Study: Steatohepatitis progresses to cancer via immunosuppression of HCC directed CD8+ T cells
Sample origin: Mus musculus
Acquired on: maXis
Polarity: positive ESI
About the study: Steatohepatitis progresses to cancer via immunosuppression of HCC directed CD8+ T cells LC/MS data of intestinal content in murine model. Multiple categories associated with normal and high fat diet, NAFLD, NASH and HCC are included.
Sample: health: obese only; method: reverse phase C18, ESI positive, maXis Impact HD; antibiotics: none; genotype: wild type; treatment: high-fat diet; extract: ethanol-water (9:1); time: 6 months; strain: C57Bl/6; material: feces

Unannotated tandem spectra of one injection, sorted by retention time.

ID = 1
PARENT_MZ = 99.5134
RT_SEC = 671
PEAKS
88.003 | 43
89.003 | 41
97.010 | 100
97.103 | 66
//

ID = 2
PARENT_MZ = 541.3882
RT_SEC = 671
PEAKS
152.081 | 5
191.105 | 13
203.177 | 5
209.119 | 6
213.934 | 5
247.132 | 6
252.175 | 7
290.183 | 9
305.935 | 7
318.217 | 9
324.202 | 5
335.263 | 5
339.241 | 5
368.326 | 6
369.272 | 7
378.302 | 6
396.246 | 8
459.722 | 6
477.382 | 7
485.390 | 5
527.348 | 7
529.310 | 5
538.389 | 6
538.441 | 6
538.481 | 6
539.294 | 13
539.374 | 19
541.386 | 100
//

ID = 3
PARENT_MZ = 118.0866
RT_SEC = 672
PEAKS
76.936 | 17
118.086 | 100
//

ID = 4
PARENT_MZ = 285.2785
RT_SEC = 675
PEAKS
85.102 | 6
87.045 | 5
89.060 | 13
95.086 | 6
103.079 | 11
123.116 | 9
133.090 | 7
139.011 | 7
145.095 | 5
177.168 | 8
181.157 | 5
210.880 | 5
211.195 | 5
215.172 | 4
223.040 | 6
227.022 | 6
233.196 | 7
238.884 | 3
265.254 | 5
266.250 | 6
280.914 | 8
285.276 | 100
//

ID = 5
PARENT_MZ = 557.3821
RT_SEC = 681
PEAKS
95.085 | 3
108.913 | 3
149.136 | 4
165.132 | 3
171.119 | 4
191.104 | 4
201.164 | 3
213.033 | 3
219.111 | 4
229.202 | 4
247.126 | 3
265.208 | 4
333.235 | 3
363.322 | 3
371.101 | 4
412.766 | 3
414.766 | 3
422.791 | 4
433.334 | 4
473.359 | 4
483.449 | 3
492.198 | 4
554.217 | 5
554.306 | 4
554.878 | 10
555.388 | 6
555.441 | 6
557.380 | 100
//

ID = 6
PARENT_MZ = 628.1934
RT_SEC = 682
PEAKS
149.042 | 15
223.063 | 38
224.067 | 6
225.043 | 39
226.043 | 7
239.096 | 6
266.999 | 10
268.999 | 6
281.052 | 11
283.030 | 7
285.010 | 28
286.012 | 10
297.082 | 14
299.060 | 37
300.054 | 9
355.068 | 61
356.072 | 15
357.067 | 9
371.100 | 100
372.103 | 18
373.089 | 15
374.103 | 6
429.098 | 10
445.122 | 18
446.118 | 7
625.501 | 6
626.394 | 6
626.484 | 6
//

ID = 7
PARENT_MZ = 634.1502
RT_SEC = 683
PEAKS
225.057 | 10
227.038 | 5
268.996 | 10
269.998 | 4
285.010 | 5
286.012 | 8
286.998 | 8
299.066 | 7
300.073 | 5
301.065 | 8
313.215 | 4
356.071 | 9
357.068 | 15
358.072 | 15
359.036 | 6
362.024 | 5
372.098 | 8
373.097 | 11
374.099 | 15
431.119 | 4
445.485 | 4
448.121 | 5
449.118 | 4
631.191 | 4
631.449 | 17
632.407 | 6
632.473 | 8
634.149 | 100
//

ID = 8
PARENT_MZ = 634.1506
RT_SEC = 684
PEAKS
223.062 | 9
224.064 | 13
225.056 | 10
226.060 | 5
227.041 | 8
228.037 | 6
281.052 | 5
283.052 | 4
285.014 | 5
285.024 | 5
286.003 | 6
287.008 | 9
299.062 | 8
301.057 | 6
355.071 | 5
356.061 | 10
357.071 | 15
358.063 | 11
359.064 | 6
361.023 | 5
372.102 | 15
373.099 | 18
374.106 | 19
380.275 | 5
448.114 | 8
631.458 | 25
632.444 | 7
634.151 | 100
//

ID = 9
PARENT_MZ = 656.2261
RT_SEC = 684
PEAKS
121.966 | 25
143.060 | 28
144.063 | 44
147.119 | 26
178.963 | 26
189.153 | 23
193.117 | 28
211.161 | 40
247.174 | 23
255.213 | 24
301.219 | 22
327.256 | 24
367.338 | 24
441.383 | 26
578.487 | 26
599.275 | 23
621.446 | 35
627.544 | 22
629.993 | 25
639.399 | 23
641.451 | 32
641.495 | 34
652.851 | 22
653.326 | 28
653.436 | 54
654.401 | 39
654.475 | 43
656.219 | 100
//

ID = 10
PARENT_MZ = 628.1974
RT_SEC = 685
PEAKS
207.033 | 8
223.064 | 62
224.066 | 12
225.045 | 22
266.999 | 17
281.050 | 17
285.010 | 25
297.083 | 18
299.060 | 27
300.064 | 8
355.070 | 55
356.067 | 17
357.072 | 14
359.028 | 10
371.099 | 100
372.060 | 6
372.106 | 20
373.092 | 16
374.080 | 6
389.112 | 6
417.371 | 6
445.121 | 35
446.121 | 17
447.121 | 10
563.528 | 7
625.421 | 8
625.486 | 7
626.439 | 6
//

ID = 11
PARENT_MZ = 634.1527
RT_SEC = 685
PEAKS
123.082 | 12
140.069 | 12
161.129 | 11
163.147 | 12
186.124 | 12
186.912 | 15
199.043 | 11
223.067 | 17
226.064 | 20
301.068 | 20
302.076 | 14
335.146 | 15
353.164 | 16
367.295 | 13
468.756 | 11
515.262 | 11
516.414 | 12
517.392 | 11
569.018 | 14
589.032 | 12
595.409 | 12
617.413 | 15
617.481 | 14
617.552 | 13
631.399 | 27
631.453 | 25
632.489 | 27
634.149 | 100
//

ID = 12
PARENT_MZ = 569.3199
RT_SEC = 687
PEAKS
98.057 | 23
143.104 | 21
145.087 | 47
168.065 | 38
186.074 | 72
189.129 | 39
200.967 | 34
204.089 | 100
219.130 | 32
249.219 | 20
264.268 | 41
265.275 | 36
279.002 | 28
280.999 | 23
283.148 | 23
381.031 | 23
423.067 | 25
490.369 | 21
500.385 | 25
531.135 | 27
552.278 | 29
557.797 | 27
560.311 | 30
561.295 | 34
566.383 | 27
566.445 | 27
567.393 | 66
569.314 | 84
//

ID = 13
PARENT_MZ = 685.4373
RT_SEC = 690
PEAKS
141.126 | 6
179.184 | 9
184.071 | 9
198.049 | 7
249.125 | 8
254.233 | 6
263.167 | 8
277.216 | 10
287.064 | 7
289.183 | 7
328.726 | 8
344.728 | 7
355.223 | 8
375.191 | 7
499.696 | 9
553.390 | 7
563.366 | 6
641.452 | 8
643.096 | 7
678.446 | 7
680.141 | 7
680.910 | 9
681.478 | 9
682.474 | 7
682.628 | 10
682.857 | 7
683.497 | 11
685.439 | 100
//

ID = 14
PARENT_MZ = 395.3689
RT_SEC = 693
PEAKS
81.070 | 10
85.102 | 13
89.062 | 8
97.100 | 17
107.087 | 10
107.966 | 15
111.124 | 14
141.161 | 11
145.104 | 9
159.115 | 14
163.007 | 15
165.163 | 8
184.077 | 14
190.897 | 10
199.147 | 12
218.201 | 8
232.938 | 9
235.204 | 13
241.194 | 10
249.114 | 10
264.245 | 8
305.967 | 15
310.172 | 10
327.294 | 11
351.236 | 8
372.202 | 8
393.204 | 12
395.369 | 100
//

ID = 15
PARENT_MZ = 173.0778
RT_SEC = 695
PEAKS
85.945 | 11
89.904 | 6
113.934 | 8
132.106 | 8
133.928 | 9
146.066 | 5
166.957 | 9
167.967 | 8
173.076 | 100
//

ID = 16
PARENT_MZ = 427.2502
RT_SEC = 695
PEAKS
127.148 | 8
137.098 | 9
143.014 | 8
153.026 | 9
164.987 | 17
179.003 | 41
180.986 | 14
197.010 | 35
210.990 | 14
212.960 | 9
213.003 | 23
214.986 | 27
219.107 | 8
229.003 | 9
231.001 | 8
232.997 | 8
233.973 | 8
247.064 | 10
251.054 | 8
265.070 | 11
266.075 | 13
281.072 | 15
285.239 | 15
299.262 | 8
411.283 | 7
417.289 | 10
425.208 | 9
427.250 | 100
//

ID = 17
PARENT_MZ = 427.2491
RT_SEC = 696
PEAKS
90.968 | 3
100.076 | 4
103.047 | 3
164.983 | 6
165.985 | 3
175.136 | 3
179.000 | 7
179.999 | 5
194.993 | 11
210.994 | 7
214.004 | 4
214.985 | 13
228.150 | 3
228.999 | 11
279.095 | 6
279.236 | 4
281.077 | 4
284.817 | 4
323.651 | 4
342.776 | 4
346.187 | 5
355.295 | 4
380.851 | 4
383.238 | 5
407.357 | 3
417.795 | 4
425.276 | 10
427.253 | 100
//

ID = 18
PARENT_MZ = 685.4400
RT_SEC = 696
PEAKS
86.100 | 5
117.085 | 6
135.079 | 6
154.000 | 5
163.955 | 6
186.077 | 6
196.133 | 5
217.181 | 5
221.231 | 5
262.214 | 8
264.269 | 5
291.119 | 5
350.264 | 5
362.264 | 5
363.930 | 5
434.313 | 6
509.340 | 5
525.757 | 4
532.446 | 6
549.747 | 5
554.269 | 5
565.100 | 5
621.409 | 7
645.402 | 5
682.476 | 7
683.483 | 19
683.551 | 11
685.438 | 100
//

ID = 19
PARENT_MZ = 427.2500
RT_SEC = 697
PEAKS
97.066 | 12
121.030 | 10
161.094 | 11
164.988 | 22
182.987 | 11
184.888 | 12
194.998 | 11
195.032 | 12
196.977 | 21
197.014 | 15
213.008 | 11
229.004 | 22
251.244 | 12
258.039 | 10
266.073 | 10
281.066 | 18
290.998 | 11
373.816 | 12
374.269 | 13
396.940 | 10
400.262 | 11
402.747 | 12
412.372 | 11
417.300 | 11
425.120 | 10
425.177 | 10
425.291 | 26
427.253 | 100
//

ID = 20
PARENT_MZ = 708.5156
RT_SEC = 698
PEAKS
148.997 | 15
184.070 | 62
313.245 | 15
313.278 | 27
327.084 | 20
383.133 | 17
383.165 | 24
439.205 | 33
495.263 | 79
496.261 | 39
551.318 | 33
552.333 | 17
565.544 | 17
566.542 | 18
566.582 | 20
607.397 | 70
608.396 | 29
609.409 | 17
663.457 | 66
663.502 | 23
664.454 | 58
705.465 | 22
705.533 | 15
706.147 | 31
706.458 | 21
706.849 | 20
706.944 | 17
708.510 | 100
//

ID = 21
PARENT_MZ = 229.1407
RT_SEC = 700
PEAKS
114.969 | 13
119.978 | 8
125.026 | 16
131.001 | 8
133.094 | 5
145.956 | 18
163.967 | 8
186.985 | 10
189.967 | 8
190.093 | 6
229.139 | 100
//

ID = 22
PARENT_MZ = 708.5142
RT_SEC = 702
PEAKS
211.035 | 15
247.829 | 12
308.173 | 14
313.273 | 25
327.095 | 17
343.255 | 12
383.151 | 15
439.198 | 38
440.204 | 30
447.172 | 13
495.270 | 55
496.282 | 27
524.497 | 19
525.515 | 14
542.503 | 16
543.521 | 18
551.334 | 33
552.354 | 18
607.383 | 28
608.394 | 22
627.543 | 13
663.451 | 100
664.452 | 50
705.484 | 18
705.517 | 16
706.416 | 17
706.807 | 28
708.511 | 77
//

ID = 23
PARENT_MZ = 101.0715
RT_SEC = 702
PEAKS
79.998 | 9
95.731 | 10
101.072 | 100
//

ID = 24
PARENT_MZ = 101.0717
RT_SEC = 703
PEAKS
88.026 | 6
89.004 | 11
98.007 | 6
101.072 | 100
//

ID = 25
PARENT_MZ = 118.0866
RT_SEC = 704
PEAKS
100.113 | 4
118.086 | 100
//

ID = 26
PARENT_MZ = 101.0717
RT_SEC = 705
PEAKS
88.004 | 9
89.001 | 11
101.073 | 100
//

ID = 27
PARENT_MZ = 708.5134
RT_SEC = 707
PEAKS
137.095 | 8
186.081 | 8
279.234 | 8
327.083 | 22
383.147 | 17
439.154 | 9
439.204 | 24
440.210 | 8
441.208 | 8
495.265 | 64
496.277 | 17
505.860 | 11
529.430 | 13
551.326 | 42
552.335 | 11
607.391 | 74
608.383 | 18
663.461 | 61
664.449 | 20
665.459 | 16
691.547 | 8
704.552 | 11
704.836 | 14
705.444 | 10
705.535 | 13
706.152 | 20
706.487 | 9
708.517 | 100
//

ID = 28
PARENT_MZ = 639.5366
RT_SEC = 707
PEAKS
85.102 | 25
119.084 | 23
134.105 | 25
175.089 | 17
219.052 | 16
228.795 | 17
249.266 | 22
273.254 | 17
277.222 | 17
280.240 | 24
306.252 | 21
309.326 | 16
321.246 | 20
321.682 | 16
323.188 | 16
332.279 | 20
423.491 | 17
432.283 | 26
501.471 | 20
505.812 | 16
509.195 | 16
523.441 | 20
525.373 | 16
583.466 | 16
636.881 | 26
637.373 | 26
637.423 | 42
639.538 | 100
//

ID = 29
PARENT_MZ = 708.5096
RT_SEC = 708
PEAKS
184.076 | 13
229.826 | 9
253.943 | 9
318.207 | 10
383.141 | 11
439.201 | 77
495.268 | 66
496.269 | 13
497.265 | 13
504.381 | 9
545.387 | 10
551.329 | 50
552.335 | 32
607.392 | 62
608.397 | 38
610.398 | 10
663.458 | 99
664.455 | 33
665.464 | 18
689.468 | 13
694.392 | 15
705.438 | 13
705.480 | 10
705.522 | 13
706.154 | 11
706.477 | 31
706.602 | 10
708.506 | 100
//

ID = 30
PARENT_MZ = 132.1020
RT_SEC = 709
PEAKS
86.099 | 48
111.021 | 7
115.967 | 7
121.965 | 13
132.104 | 100
//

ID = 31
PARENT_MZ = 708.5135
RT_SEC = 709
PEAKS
89.063 | 8
184.073 | 9
199.139 | 9
357.134 | 7
366.144 | 10
383.137 | 16
439.203 | 18
440.210 | 12
456.379 | 8
495.266 | 66
496.278 | 30
537.485 | 8
551.331 | 27
552.318 | 11
607.387 | 41
608.389 | 32
627.502 | 11
663.448 | 74
664.461 | 24
702.163 | 9
705.507 | 20
705.853 | 9
706.157 | 18
706.480 | 14
706.514 | 12
706.595 | 7
706.819 | 11
708.510 | 100
//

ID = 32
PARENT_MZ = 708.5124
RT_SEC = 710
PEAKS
148.016 | 9
197.062 | 8
267.183 | 8
282.287 | 8
327.077 | 12
377.236 | 10
439.198 | 41
495.263 | 56
496.266 | 9
530.418 | 8
551.329 | 34
552.331 | 15
567.381 | 9
587.125 | 8
607.390 | 92
608.399 | 22
641.471 | 9
663.377 | 13
663.451 | 49
664.450 | 23
705.427 | 12
705.492 | 18
705.541 | 24
705.813 | 10
706.152 | 36
706.482 | 20
706.836 | 28
708.511 | 100
//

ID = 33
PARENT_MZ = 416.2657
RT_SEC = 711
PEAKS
97.029 | 21
99.043 | 8
145.019 | 8
145.046 | 12
154.963 | 8
184.890 | 12
193.024 | 8
216.053 | 8
220.051 | 8
237.007 | 9
290.058 | 11
375.219 | 8
377.748 | 8
387.742 | 9
394.810 | 9
395.757 | 100
395.958 | 10
396.254 | 43
396.754 | 67
397.256 | 25
404.757 | 79
405.252 | 33
405.746 | 17
406.257 | 16
406.757 | 11
407.257 | 8
414.362 | 10
416.269 | 20
//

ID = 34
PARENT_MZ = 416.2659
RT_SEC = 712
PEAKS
85.031 | 9
145.050 | 25
183.106 | 13
184.027 | 8
185.053 | 12
189.019 | 10
199.023 | 8
211.096 | 9
218.026 | 12
236.989 | 9
253.043 | 9
282.281 | 10
292.302 | 9
387.746 | 9
394.260 | 8
394.751 | 10
395.752 | 100
395.955 | 15
396.254 | 45
396.752 | 39
397.257 | 14
404.758 | 54
405.187 | 10
405.256 | 46
405.755 | 25
412.227 | 13
413.297 | 8
414.265 | 14
//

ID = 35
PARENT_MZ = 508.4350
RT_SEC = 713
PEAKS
125.061 | 9
127.076 | 7
139.076 | 18
140.079 | 6
153.093 | 5
301.292 | 4
373.317 | 4
445.376 | 11
446.374 | 7
463.375 | 100
464.386 | 17
465.395 | 6
505.439 | 6
508.439 | 9
//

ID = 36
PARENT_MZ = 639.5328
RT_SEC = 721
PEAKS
119.087 | 7
126.022 | 6
163.147 | 5
199.132 | 5
263.226 | 7
284.815 | 5
307.255 | 10
311.171 | 5
321.280 | 6
329.251 | 6
346.767 | 5
361.210 | 5
389.256 | 5
394.019 | 7
438.327 | 5
496.430 | 5
527.689 | 5
574.533 | 5
578.507 | 5
602.525 | 5
621.385 | 5
636.440 | 8
637.178 | 11
637.278 | 8
637.380 | 7
637.445 | 20
637.943 | 7
639.535 | 100
//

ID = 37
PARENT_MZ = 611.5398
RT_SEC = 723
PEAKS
97.105 | 9
99.077 | 9
115.085 | 32
133.090 | 11
159.116 | 9
185.009 | 9
219.151 | 10
237.187 | 9
259.218 | 9
273.060 | 9
279.235 | 9
332.192 | 10
365.320 | 11
387.319 | 11
404.359 | 10
433.325 | 9
435.303 | 9
457.330 | 9
496.316 | 9
522.371 | 12
523.858 | 9
553.833 | 10
575.490 | 11
576.485 | 9
594.556 | 9
609.337 | 40
609.392 | 20
611.537 | 100
//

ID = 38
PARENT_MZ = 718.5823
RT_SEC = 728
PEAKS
125.000 | 8
184.073 | 95
204.083 | 5
254.283 | 5
256.259 | 5
264.269 | 10
266.282 | 7
282.279 | 24
284.296 | 22
285.298 | 6
300.291 | 12
345.251 | 5
520.509 | 13
521.516 | 11
538.526 | 36
539.523 | 8
556.531 | 100
557.536 | 24
715.527 | 14
716.532 | 5
718.585 | 9
//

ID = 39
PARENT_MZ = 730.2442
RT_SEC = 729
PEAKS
101.072 | 10
126.068 | 10
149.048 | 11
169.051 | 10
184.074 | 43
195.006 | 15
224.790 | 10
244.170 | 11
261.107 | 10
288.248 | 11
308.305 | 12
313.277 | 31
324.261 | 12
339.286 | 11
359.036 | 11
371.095 | 18
428.313 | 11
435.286 | 11
441.404 | 11
449.282 | 11
590.189 | 11
644.083 | 12
686.425 | 15
707.157 | 11
727.470 | 100
727.985 | 39
728.475 | 37
730.243 | 76
//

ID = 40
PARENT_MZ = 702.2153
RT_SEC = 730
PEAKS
149.046 | 7
167.056 | 10
223.064 | 48
225.043 | 25
226.045 | 6
266.996 | 10
281.050 | 12
285.010 | 32
297.083 | 31
299.062 | 40
300.065 | 11
301.064 | 7
355.070 | 41
356.069 | 14
357.069 | 9
359.028 | 19
360.032 | 9
371.101 | 100
372.103 | 33
373.097 | 28
429.091 | 19
430.092 | 8
431.090 | 8
445.120 | 58
446.119 | 23
447.121 | 10
698.447 | 7
702.216 | 16
//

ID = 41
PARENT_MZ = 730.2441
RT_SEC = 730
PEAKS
86.099 | 11
179.096 | 10
184.074 | 26
195.006 | 14
202.068 | 8
295.239 | 9
295.295 | 9
313.277 | 10
314.072 | 8
340.291 | 10
341.308 | 8
429.100 | 18
462.306 | 14
591.574 | 9
606.369 | 10
653.545 | 11
685.435 | 22
706.173 | 10
715.555 | 10
726.400 | 10
726.507 | 11
727.398 | 9
727.475 | 100
727.534 | 43
727.885 | 9
727.976 | 83
728.490 | 35
730.249 | 19
//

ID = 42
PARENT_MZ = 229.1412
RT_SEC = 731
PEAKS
109.064 | 5
119.976 | 11
129.977 | 9
149.092 | 7
151.084 | 10
160.033 | 5
163.962 | 5
167.876 | 6
168.168 | 4
176.996 | 11
184.888 | 13
186.986 | 6
201.147 | 9
227.122 | 6
229.140 | 100
//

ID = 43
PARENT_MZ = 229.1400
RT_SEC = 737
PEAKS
85.103 | 8
109.101 | 9
119.977 | 6
127.102 | 4
146.954 | 8
150.958 | 8
154.999 | 5
163.965 | 9
165.075 | 5
165.969 | 6
166.984 | 6
168.187 | 6
183.075 | 6
187.076 | 7
188.977 | 6
191.998 | 4
212.148 | 8
229.140 | 100
//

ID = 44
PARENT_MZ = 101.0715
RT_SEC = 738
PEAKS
89.004 | 6
98.009 | 14
101.072 | 100
//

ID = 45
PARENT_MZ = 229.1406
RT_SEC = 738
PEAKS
80.950 | 12
145.953 | 8
163.961 | 4
184.982 | 9
186.943 | 11
186.983 | 11
188.119 | 9
194.110 | 8
212.878 | 8
229.140 | 100
//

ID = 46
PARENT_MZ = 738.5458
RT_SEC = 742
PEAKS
101.054 | 2
184.077 | 9
185.075 | 4
195.002 | 5
212.016 | 2
329.242 | 2
356.240 | 2
389.271 | 2
402.221 | 2
433.298 | 4
484.312 | 3
558.485 | 4
599.414 | 2
600.471 | 3
603.497 | 2
606.361 | 2
616.078 | 2
641.438 | 2
653.512 | 2
684.523 | 2
690.094 | 2
699.530 | 2
712.497 | 2
735.450 | 5
735.505 | 3
736.424 | 2
736.468 | 3
738.549 | 100
//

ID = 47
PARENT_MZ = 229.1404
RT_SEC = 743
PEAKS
118.964 | 4
119.975 | 13
132.085 | 15
181.943 | 8
181.971 | 6
189.120 | 8
189.138 | 9
211.121 | 7
229.143 | 100
//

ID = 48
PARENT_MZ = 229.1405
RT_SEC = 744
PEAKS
90.972 | 5
119.975 | 6
128.961 | 6
129.975 | 6
133.975 | 8
142.993 | 9
145.952 | 17
149.074 | 8
159.966 | 7
163.963 | 21
181.975 | 6
183.051 | 7
184.888 | 6
186.945 | 5
202.145 | 9
229.142 | 100
//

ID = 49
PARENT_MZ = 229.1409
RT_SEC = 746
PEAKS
130.085 | 15
141.983 | 7
145.958 | 7
148.077 | 8
149.065 | 4
150.066 | 11
186.977 | 9
188.910 | 8
189.115 | 9
229.140 | 100
//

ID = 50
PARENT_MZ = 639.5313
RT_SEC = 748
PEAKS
117.096 | 6
122.110 | 5
124.089 | 7
187.136 | 4
189.075 | 4
190.900 | 5
197.124 | 4
263.161 | 8
265.198 | 7
274.081 | 6
287.193 | 5
290.203 | 6
308.271 | 8
329.112 | 4
330.272 | 6
387.321 | 4
402.232 | 5
423.341 | 4
512.488 | 6
526.453 | 5
554.966 | 5
602.845 | 5
617.394 | 5
636.920 | 10
637.186 | 11
637.437 | 13
637.515 | 8
639.534 | 100
//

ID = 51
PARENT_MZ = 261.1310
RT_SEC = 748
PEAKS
172.077 | 13
206.115 | 12
218.983 | 11
221.838 | 10
230.130 | 14
243.883 | 16
254.900 | 12
255.162 | 12
261.132 | 100
//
